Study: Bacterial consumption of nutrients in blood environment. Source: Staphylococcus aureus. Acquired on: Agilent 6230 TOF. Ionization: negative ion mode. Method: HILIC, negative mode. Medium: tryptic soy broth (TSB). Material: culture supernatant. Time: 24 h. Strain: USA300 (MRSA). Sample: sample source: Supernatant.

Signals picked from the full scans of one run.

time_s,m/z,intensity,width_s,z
97,597.181,2.3e5,5,1
97,426.103,2.0e5,4,-
97,525.161,1.7e5,5,1
97,348.132,1.6e5,6,-
97,410.132,1.3e5,6,1
97,541.154,7.7e4,7,1
97,391.067,6.0e4,4,-
97,350.129,5.5e4,5,-
97,423.058,5.0e4,5,-
98,307.006,5.1e5,7,1
98,322.975,1.7e5,7,1
98,247.023,6.6e4,6,-
98,203.066,5.5e4,12,-
98,321.018,4.8e4,7,-
99,134.891,5.5e5,12,1
99,96.969,3.9e5,10,-
99,292.922,2.6e5,6,-
99,210.913,1.2e5,6,-
99,301.043,7.5e4,6,-
99,178.840,6.5e4,6,-
99,176.838,5.8e4,15,-
100,132.945,5.0e5,10,-
100,194.945,3.9e5,6,-
100,61.988,2.9e5,15,-
100,557.132,2.7e5,6,1
100,134.940,1.9e5,10,-
100,261.064,7.1e4,9,-
100,439.016,6.9e4,6,-
101,355.054,5.8e5,7,1
101,341.039,4.0e5,7,1
101,453.031,9.5e4,6,-
101,292.999,6.6e4,10,-
101,142.974,6.4e4,9,-
101,459.156,5.3e4,15,-
101,263.016,4.8e4,9,-
102,371.024,7.3e4,7,1
102,453.095,6.8e4,7,-
102,686.175,6.8e4,9,1
102,484.098,6.5e4,6,-
102,440.140,5.4e4,5,-
102,477.210,4.7e4,6,-
103,501.147,2.4e5,8,1
103,487.131,1.4e5,7,1
103,515.162,1.0e5,7,1
104,413.060,2.7e5,4,-
104,427.076,2.4e5,4,-
104,379.028,1.0e5,5,-
104,378.143,8.9e4,8,-
104,338.988,7.8e4,4,-
104,266.967,7.6e4,5,-
104,313.018,7.1e4,5,-
105,243.061,9.2e5,9,1
105,369.069,3.8e5,4,1
105,168.989,3.1e5,4,-
105,349.053,1.8e5,4,-
105,588.198,9.3e4,8,1
105,498.150,7.1e4,4,-
106,174.838,1.5e5,9,-
106,165.039,1.3e5,10,1
106,572.220,6.1e4,6,1
106,345.102,5.3e4,5,-
106,386.119,5.2e4,6,-
107,80.974,5.8e6,16,1
107,235.048,1.5e6,6,1
107,955.972,8.1e5,44,1
107,379.135,6.4e5,5,1
107,399.151,6.2e5,4,1
107,170.832,2.8e5,4,-
107,197.807,2.2e5,8,-
107,334.116,2.0e5,7,1
107,168.835,1.8e5,4,-
107,195.810,1.7e5,8,-
107,253.058,1.4e5,7,-
107,217.081,1.1e5,7,1
107,199.804,1.1e5,8,-
107,528.230,1.1e5,5,-
107,417.161,8.0e4,5,-
107,92.927,7.4e4,7,-
107,602.209,6.9e4,4,1
107,185.021,5.7e4,15,-
107,94.924,5.4e4,6,-
107,498.218,5.0e4,4,-
107,255.056,4.8e4,6,-
108,134.865,1.5e6,7,-
108,132.867,1.3e6,5,-
108,179.055,1.1e6,6,1
108,199.071,7.0e5,6,-
108,364.127,6.1e5,6,1
108,136.863,5.6e5,5,-
108,359.118,2.9e5,5,1
108,215.032,2.2e5,6,1
108,169.833,1.2e5,8,-
108,167.835,8.3e4,9,-
108,171.830,7.4e4,7,-
108,138.859,7.2e4,5,-
108,328.149,5.9e4,6,-
108,320.100,5.2e4,5,1
109,166.974,3.1e5,6,1
109,367.057,2.4e5,5,-
109,311.054,1.4e5,4,-
109,257.032,1.3e5,4,-
109,554.165,4.7e4,4,1
110,402.994,5.8e5,4,1
110,319.043,3.8e5,5,1
110,225.006,3.7e5,4,1
110,305.023,2.7e5,4,-
110,505.097,2.1e5,4,-
110,347.039,1.5e5,7,-
110,634.175,1.5e5,4,1
110,291.038,1.4e5,3,-
110,138.979,1.1e5,4,-
110,468.138,1.0e5,7,-
110,813.255,9.7e4,4,1
110,208.952,7.8e4,3,-
110,110.975,7.5e4,3,-
110,1080.356,6.8e4,3,-
110,535.109,6.0e4,3,-
110,563.101,5.5e4,3,-
110,900.287,5.1e4,5,1
111,236.956,3.4e5,5,-
111,297.049,2.6e5,7,1
111,176.935,1.1e5,6,-
111,500.971,7.1e4,4,-
112,264.951,2.1e5,14,-
112,395.026,1.4e5,6,-
112,774.330,1.0e5,13,1
112,397.066,6.3e4,8,1
113,277.032,4.2e5,9,1
113,144.922,3.1e5,12,1
113,426.125,2.4e5,4,-
113,872.307,2.3e5,7,1
113,524.102,1.1e5,6,-
113,266.966,6.1e4,14,-
113,375.010,4.7e4,8,-
114,307.006,2.3e5,10,-
116,327.059,4.6e5,9,1
116,425.036,3.3e5,10,-
116,112.936,2.2e5,14,-
116,549.087,8.6e4,8,-
116,229.082,8.2e4,9,1
116,412.104,6.4e4,8,-
117,453.198,1.6e5,9,1
118,907.404,7.6e4,8,1
118,456.101,5.1e4,10,-
119,551.176,1.5e6,10,1
119,700.172,8.6e4,15,1
119,196.894,6.3e4,13,-
119,1005.381,6.2e4,8,1
120,649.152,2.4e5,12,1
120,769.110,1.0e5,12,1
121,215.065,5.2e4,11,-
122,411.020,5.5e5,12,1
122,313.043,3.8e5,12,1
122,210.913,1.5e5,17,1
122,867.087,5.9e4,14,1
122,282.961,5.0e4,12,-
124,508.997,5.7e4,13,-
134,452.106,8.3e4,13,-
134,550.083,4.8e4,14,-
136,690.215,1.0e5,10,1
137,292.922,7.3e6,38,-
137,390.900,8.0e5,33,-
137,294.926,1.9e5,37,-
137,592.237,1.2e5,11,1
137,488.876,1.0e5,30,-
137,196.949,6.7e4,44,-
140,194.945,3.5e6,42,-
141,493.169,1.5e5,10,1
141,591.146,1.3e5,10,1
144,917.401,5.7e4,13,1
145,512.823,1.5e5,34,1
146,610.799,1.3e5,32,-
146,753.234,1.1e5,22,1
149,78.959,1.5e5,55,-
150,510.858,1.7e5,36,-
152,96.969,1.1e6,73,-
152,142.974,6.2e5,85,-
152,412.881,2.3e5,43,-
152,728.794,4.9e4,25,-
155,233.947,7.3e4,24,-
155,630.817,6.3e4,35,-
158,438.031,8.7e4,17,1
158,340.054,6.4e4,17,1
161,196.894,9.9e4,39,-
161,210.960,8.3e4,96,1
161,307.006,6.9e4,28,-
163,669.982,5.5e4,17,1
164,354.070,3.1e5,19,1
164,452.047,3.0e5,17,1
167,132.941,3.0e5,56,-
167,693.249,1.6e5,14,1
167,483.112,1.1e5,20,-
171,256.092,4.7e4,20,-
172,112.936,2.0e5,55,-
172,134.864,9.8e4,38,-
172,145.923,6.8e4,78,-
173,132.867,8.7e4,46,-
174,1065.925,6.1e4,67,-
175,144.922,5.0e5,80,-
178,667.234,7.9e4,16,1
180,569.257,4.8e4,18,1
183,442.016,1.6e5,19,1
184,135.970,3.4e5,128,1
187,80.974,2.7e6,71,-
187,344.039,1.2e5,23,1
190,82.972,8.9e5,73,1
190,699.187,7.7e4,26,1
190,425.107,5.2e4,20,-
190,192.022,4.8e4,58,-
196,363.106,9.0e4,21,1
196,215.032,6.3e4,14,-
197,982.990,7.4e4,117,-
199,191.018,6.6e5,56,-
199,209.029,7.7e4,48,1
202,293.065,1.5e5,10,1
203,601.211,6.5e4,23,1
205,237.984,3.6e5,117,-
208,349.091,6.2e4,34,1
209,312.059,6.5e4,14,1
211,250.059,1.6e5,14,1
217,134.893,4.4e5,85,-
219,136.890,1.6e5,86,-
219,261.055,1.1e5,20,1
219,135.894,5.6e4,82,-
224,379.100,2.7e5,31,1
224,621.228,5.8e4,23,1
224,348.168,5.0e4,38,-
226,612.263,5.5e4,29,1
231,523.252,1.4e6,24,1
237,539.138,6.3e4,16,1
240,225.061,5.3e4,14,-
242,215.032,7.1e5,15,-
242,217.029,2.5e5,15,-
242,242.050,1.0e5,15,-
242,216.038,5.9e4,28,-
242,293.051,4.8e4,14,-
245,277.070,4.2e5,12,1
245,304.089,1.3e5,13,1
250,339.096,3.2e5,13,1
250,329.092,8.4e4,13,1
251,461.217,3.5e5,22,1
251,425.242,1.5e5,21,1
251,448.228,5.4e4,16,-
251,488.237,5.0e4,23,-
254,480.151,1.2e5,19,1
254,389.123,1.2e5,29,-
254,237.087,7.7e4,70,-
254,137.034,5.9e4,18,-
255,323.103,2.0e5,11,1
255,251.029,4.8e4,18,-
256,112.039,5.0e4,59,-
257,525.248,7.8e5,41,1
257,61.988,4.5e5,132,-
257,377.085,2.6e5,54,-
257,552.266,8.9e4,43,-
257,372.212,6.7e4,49,-
259,435.236,8.2e4,48,-
259,378.172,5.4e4,50,-
259,603.265,5.1e4,31,1
260,489.271,7.3e4,35,-
260,130.956,5.4e4,56,-
260,479.259,5.0e4,43,-
260,475.262,4.7e4,41,1
263,453.194,1.2e5,38,1
263,394.170,5.6e4,60,-
264,487.302,6.3e4,10,-
265,325.115,8.4e4,11,-
265,289.138,5.4e4,24,-
268,391.101,2.1e6,15,1
268,418.120,3.9e5,15,1
268,442.225,5.6e4,13,-
268,455.243,4.8e4,32,1
270,469.117,3.7e5,13,1
270,401.130,1.9e5,14,-
271,420.128,7.0e4,11,-
272,615.261,6.8e4,13,1
274,499.183,7.4e4,22,1
274,888.269,6.6e4,11,1
277,402.121,1.1e5,5,1
279,295.106,7.3e4,46,-
280,336.167,1.1e5,40,-
281,236.023,1.0e5,7,1
283,91.003,4.4e6,98,1
283,364.167,1.3e5,43,1
283,632.296,8.1e4,7,-
283,681.177,7.4e4,12,1
285,362.101,4.4e5,14,1
285,440.118,6.6e4,15,1
285,389.122,6.4e4,15,-
286,586.269,4.8e4,16,-
287,373.122,8.9e4,31,-
288,378.095,5.5e4,18,-
289,239.058,1.9e5,4,-
289,407.172,1.5e5,3,-
289,293.114,1.2e5,4,-
289,588.109,8.3e4,10,1
289,401.115,8.2e4,20,-
289,203.081,7.2e4,4,-
289,271.069,7.2e4,4,-
289,241.056,6.7e4,4,-
289,491.253,6.3e4,5,1
289,249.086,4.7e4,3,-
290,326.124,2.0e5,15,1
291,171.005,1.8e5,10,-
291,368.176,7.2e4,33,-
291,180.065,6.9e4,9,-
291,392.185,6.3e4,7,-
292,259.129,3.3e6,23,1
292,425.272,6.8e5,7,1
292,245.113,6.8e5,20,1
292,322.152,4.1e5,8,1
292,448.229,3.3e5,6,1
292,461.242,3.0e5,21,1
292,445.222,2.3e5,7,1
292,164.070,1.8e5,6,1
292,485.260,1.7e5,8,1
292,409.244,1.6e5,7,1
292,200.047,1.3e5,5,-
292,281.091,1.2e5,14,1
292,328.181,8.8e4,4,-
292,263.996,8.4e4,6,1
292,457.263,8.2e4,38,1
292,582.270,8.1e4,11,1
292,488.263,7.4e4,19,-
292,380.188,7.2e4,54,-
292,362.177,7.2e4,13,-
292,376.193,7.1e4,21,1
292,229.119,6.8e4,8,-
292,210.076,6.4e4,6,-
292,421.217,5.6e4,5,-
292,465.244,4.9e4,4,1
292,345.181,4.8e4,11,-
292,523.239,4.8e4,23,1
293,268.095,8.4e4,6,-
293,232.117,5.1e4,8,-
293,216.085,4.8e4,6,-
294,539.264,1.6e5,9,1
294,309.110,5.7e4,9,-
295,406.135,7.6e4,8,-
295,355.137,5.6e4,14,-
296,216.042,7.7e4,7,-
296,621.195,7.4e4,8,1
297,545.282,2.3e5,5,1
297,429.235,2.2e5,7,1
297,471.280,1.4e5,5,-
297,406.194,7.2e4,5,-
297,408.181,6.6e4,10,-
297,424.122,5.1e4,7,-
297,443.249,4.9e4,13,-
297,423.112,4.8e4,14,-
298,344.182,2.7e5,19,-
298,818.323,1.1e5,5,1
298,552.274,7.6e4,12,-
298,400.167,7.4e4,16,-
298,379.171,6.1e4,10,-
298,603.264,5.3e4,7,-
299,525.247,6.1e5,6,1
299,328.044,2.9e5,8,1
299,489.263,2.5e5,4,-
299,134.866,1.6e5,9,-
299,132.867,1.5e5,9,-
299,588.185,9.0e4,7,1
299,380.175,6.7e4,6,-
299,136.863,5.9e4,9,-
300,466.088,1.2e5,4,-
300,372.212,9.8e4,9,-
300,352.162,7.8e4,16,-
301,328.116,4.4e5,14,-
301,633.325,4.2e5,18,1
301,358.197,2.6e5,19,1
301,173.011,1.8e5,6,1
301,330.114,1.5e5,14,1
301,669.396,1.5e5,8,1
301,749.355,1.2e5,16,1
301,420.129,1.2e5,5,-
301,346.074,5.0e4,6,-
302,263.070,3.5e5,6,1
302,553.231,2.8e5,7,1
302,388.172,2.5e5,10,-
302,374.156,2.4e5,12,1
302,137.034,2.0e5,6,1
302,292.139,1.9e5,14,-
302,251.027,1.8e5,7,1
302,183.040,1.1e5,7,-
302,299.047,1.1e5,5,-
302,406.139,8.6e4,5,-
302,200.030,7.9e4,6,-
302,229.118,5.2e4,5,-
302,245.046,4.8e4,6,-
303,473.209,4.3e5,17,1
303,366.177,2.0e5,10,1
303,415.217,6.5e4,7,-
304,132.029,1.0e6,11,1
304,146.045,7.4e5,8,1
304,517.215,2.0e5,6,-
304,360.145,1.8e5,4,1
304,330.178,1.6e5,4,-
304,459.229,1.5e5,9,1
304,316.154,9.9e4,5,1
304,576.240,9.1e4,6,1
